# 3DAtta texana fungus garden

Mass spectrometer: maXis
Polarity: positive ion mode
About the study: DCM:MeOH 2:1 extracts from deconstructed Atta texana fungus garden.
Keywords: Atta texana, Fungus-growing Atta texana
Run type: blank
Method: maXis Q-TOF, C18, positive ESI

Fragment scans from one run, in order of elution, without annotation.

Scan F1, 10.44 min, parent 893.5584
539.2424  100; 540.2461  25; 541.2493  9; 583.2365  7; 615.2588  40; 616.2643  16; 893.5583  52

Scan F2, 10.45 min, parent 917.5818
480.2480  7; 552.2662  5; 565.2437  16; 566.2422  7; 579.2655  52; 580.2678  13; 581.2645  6; 607.2547  11; 638.2631  9; 639.2840  89; 640.2927  36; 641.2838  8; 799.5701  6; 917.5867  100

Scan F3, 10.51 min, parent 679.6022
120.8894  9; 135.1133  26; 145.1081  9; 149.0979  15; 149.1286  21; 175.1313  10; 177.1642  39; 191.1765  14; 259.2081  9; 287.2339  21; 423.3763  9; 607.3832  15; 677.4097  20; 679.5986  100

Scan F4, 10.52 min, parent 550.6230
95.0869  8; 105.0693  4; 107.0860  5; 146.1694  3; 254.2821  3; 298.3610  4; 335.1791  3; 336.2153  3; 395.3022  3; 411.9253  4; 466.2445  4; 547.3307  3; 547.4044  3; 550.6282  100

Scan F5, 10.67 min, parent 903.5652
460.2153  14; 515.2461  17; 519.2370  12; 520.2476  47; 521.2447  13; 594.2690  15; 606.2921  41; 607.2784  18; 608.3112  13; 661.2989  13; 885.5491  20; 886.5687  16; 887.5431  13; 903.5671  100

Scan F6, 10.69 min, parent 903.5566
460.2244  18; 461.2208  14; 492.2454  21; 519.2466  12; 520.2456  40; 548.2701  17; 574.2538  13; 576.2781  18; 606.2805  51; 607.2775  25; 885.5621  11; 886.5601  16; 887.5581  10; 903.5648  100

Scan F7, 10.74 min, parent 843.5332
147.1172  5; 241.1564  5; 363.2512  4; 503.2470  28; 503.3317  6; 504.2495  20; 521.2567  11; 565.2433  100; 566.2495  34; 567.2584  9; 843.5347  11

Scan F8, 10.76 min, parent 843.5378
107.0827  4; 139.0772  5; 184.0740  6; 503.2395  57; 504.2460  21; 505.2612  7; 521.2546  7; 522.2612  7; 565.2452  100; 566.2464  42; 567.2527  14; 841.6417  6

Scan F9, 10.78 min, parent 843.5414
491.2004  4; 503.2410  49; 504.2432  15; 521.2586  11; 523.2573  4; 564.2304  5; 565.2421  100; 566.2464  36; 567.2532  9; 843.5453  11

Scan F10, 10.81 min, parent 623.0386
135.0836  18; 289.9367  18; 311.9404  16; 319.1888  15; 329.9613  19; 331.9611  18; 373.9741  14; 397.3870  19; 413.9750  13; 416.0274  13; 455.9767  27; 477.9867  100; 540.0045  87; 558.0195  34

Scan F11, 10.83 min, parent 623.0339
167.9355  23; 177.1710  17; 269.9658  22; 393.9694  32; 411.9800  18; 413.9887  26; 415.9713  26; 475.9904  24; 477.9842  42; 478.9780  20; 540.0070  100; 558.0038  17; 620.3795  31; 623.0338  72

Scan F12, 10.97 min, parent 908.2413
223.0622  21; 225.0426  20; 297.0780  19; 299.0602  80; 300.0607  15; 355.0695  100; 356.0725  50; 357.0679  25; 359.0269  45; 360.0288  15; 361.0150  14; 371.1013  39; 373.0975  19; 429.0897  43

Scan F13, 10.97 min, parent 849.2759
223.0657  30; 285.0045  37; 286.0122  17; 297.0861  19; 299.0626  65; 355.0655  100; 356.0697  65; 357.0667  16; 359.0306  63; 371.1001  52; 372.0958  18; 373.0732  25; 429.0890  20; 430.0876  25

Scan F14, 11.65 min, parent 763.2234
167.0551  42; 184.0732  57; 225.0411  34; 239.0950  52; 299.0604  100; 300.0595  75; 301.0583  46; 355.0681  32; 356.0679  29; 357.0736  31; 359.0298  41; 360.0279  38; 361.0239  49; 417.0380  28

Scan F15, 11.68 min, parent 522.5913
109.0264  7; 179.1370  8; 268.0911  6; 299.2005  14; 349.1967  8; 454.8153  11; 505.3782  6; 522.5941  100

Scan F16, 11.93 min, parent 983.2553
167.0530  14; 171.1158  15; 223.0639  26; 281.0532  18; 299.0580  40; 300.0654  27; 301.0615  13; 355.0683  100; 356.0760  30; 357.0670  18; 360.0223  14; 371.0987  22; 373.0919  22; 429.0896  28

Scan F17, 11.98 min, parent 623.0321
101.9883  32; 162.9621  25; 208.9675  24; 248.9756  25; 330.0236  22; 331.9574  25; 353.9628  41; 378.9463  23; 477.9784  38; 540.0040  78; 540.9981  40; 542.0001  22; 558.0272  32; 623.0339  100

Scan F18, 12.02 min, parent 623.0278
310.3113  19; 350.9460  18; 351.9614  21; 371.9644  21; 393.9589  51; 413.9879  36; 414.9516  27; 455.9937  46; 475.9882  18; 477.9991  27; 540.0107  74; 540.9976  23; 558.0097  25; 623.0320  100

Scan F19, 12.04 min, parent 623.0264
125.9985  24; 221.1581  21; 270.9881  19; 279.0811  22; 291.0097  19; 351.1866  19; 351.9574  20; 415.9884  32; 475.9793  29; 477.9877  52; 523.3892  19; 540.0085  80; 558.0104  44; 623.0327  100

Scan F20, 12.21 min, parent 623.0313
289.9439  6; 331.9573  16; 351.9568  7; 393.9682  25; 413.9769  16; 415.9738  13; 455.9838  16; 457.9853  6; 475.9950  24; 477.9886  43; 540.0066  84; 541.0075  9; 558.0140  30; 623.0314  100

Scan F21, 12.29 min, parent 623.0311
287.9470  7; 289.9452  6; 329.9536  6; 331.9521  9; 393.9725  22; 413.9760  9; 415.9720  13; 455.9882  18; 475.9971  22; 477.9892  37; 540.0035  100; 541.0118  8; 558.0145  33; 623.0310  86

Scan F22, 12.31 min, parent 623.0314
289.9410  8; 331.9538  12; 351.9576  11; 353.9618  8; 393.9698  17; 413.9769  16; 415.9711  14; 455.9840  28; 457.9869  7; 475.9891  16; 477.9868  36; 540.0052  99; 558.0170  34; 623.0337  100

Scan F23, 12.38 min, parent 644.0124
102.0951  12; 167.1041  12; 200.0215  15; 216.0394  8; 253.1881  10; 261.1119  15; 271.1541  9; 305.1036  8; 347.1645  11; 369.1852  9; 418.8979  9; 467.2144  11; 582.9649  8; 644.0136  100

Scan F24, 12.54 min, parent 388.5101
115.9590  55; 131.0893  11; 131.9772  34; 133.9699  100; 151.9799  16; 215.0296  14; 263.9446  10; 284.9287  11; 287.9773  10; 290.8079  10; 330.9446  10; 373.9651  22; 374.9844  10; 383.7382  16

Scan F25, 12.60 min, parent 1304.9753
193.1208  6; 358.9338  5; 622.0285  9; 683.9540  18; 701.9583  100; 702.9674  19; 703.9595  55; 704.0362  5; 711.9594  5; 739.9792  7; 864.9203  5; 1024.0608  6; 1100.5845  9; 1304.9904  31

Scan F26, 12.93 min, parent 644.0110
158.9996  5; 171.9841  5; 231.0571  6; 241.1482  7; 278.0632  5; 317.9895  5; 337.9149  5; 412.0280  5; 573.5005  5; 581.9973  6; 602.0183  18; 623.0244  5; 637.9507  6; 644.0107  100

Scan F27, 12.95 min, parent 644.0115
122.1044  10; 135.0817  12; 175.0323  10; 179.0237  9; 188.9564  9; 307.9965  9; 323.0529  10; 395.9890  10; 410.8125  8; 432.0276  8; 442.0962  9; 602.0202  26; 622.0089  9; 644.0106  100

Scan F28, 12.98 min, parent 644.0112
230.8979  9; 255.1180  10; 273.9502  10; 302.7952  10; 408.9261  10; 428.9243  9; 448.0536  8; 453.3552  8; 476.9962  9; 485.3819  9; 506.7972  9; 510.6714  8; 602.0182  23; 644.0081  100

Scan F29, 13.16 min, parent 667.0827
540.0118  11; 622.0289  100; 623.0315  15

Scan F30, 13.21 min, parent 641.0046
192.9982  16; 209.9637  11; 228.1250  12; 314.8981  18; 315.0551  11; 364.9375  19; 369.9380  11; 383.2673  12; 451.1694  10; 461.7056  12; 508.9657  15; 602.0290  100; 603.0287  13; 641.0076  64

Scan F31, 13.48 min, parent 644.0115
269.0476  6; 352.9687  4; 404.1232  4; 420.8653  4; 427.4881  5; 480.8643  4; 485.3517  4; 514.0048  4; 582.0142  6; 602.0250  26; 603.0244  5; 639.9903  5; 640.9769  6; 644.0139  100

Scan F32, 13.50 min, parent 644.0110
227.0562  6; 232.9795  8; 267.1184  7; 299.1606  6; 436.0602  6; 478.9463  6; 493.9344  8; 500.0549  7; 533.4854  6; 568.8194  7; 587.2178  6; 602.0295  17; 637.9196  7; 644.0119  100

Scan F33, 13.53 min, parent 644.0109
205.0915  6; 328.9904  7; 333.8775  5; 446.4827  6; 457.0221  5; 469.0247  5; 511.9167  5; 562.0217  5; 582.0085  7; 594.0081  6; 600.9072  6; 602.0302  25; 603.0159  5; 644.0106  100

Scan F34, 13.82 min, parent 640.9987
254.9866  14; 295.9658  21; 319.0012  14; 331.9518  13; 367.0982  17; 375.4346  15; 455.9912  16; 536.8651  13; 538.9198  13; 541.0005  14; 590.7454  16; 602.0123  100; 603.0223  60; 623.0164  17

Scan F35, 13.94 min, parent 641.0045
330.9902  29; 335.0277  26; 340.8869  26; 412.0022  34; 430.8749  32; 439.5373  32; 497.5176  26; 518.0031  26; 519.9880  27; 582.0033  27; 588.7759  28; 601.9685  59; 602.0207  100; 640.9951  37
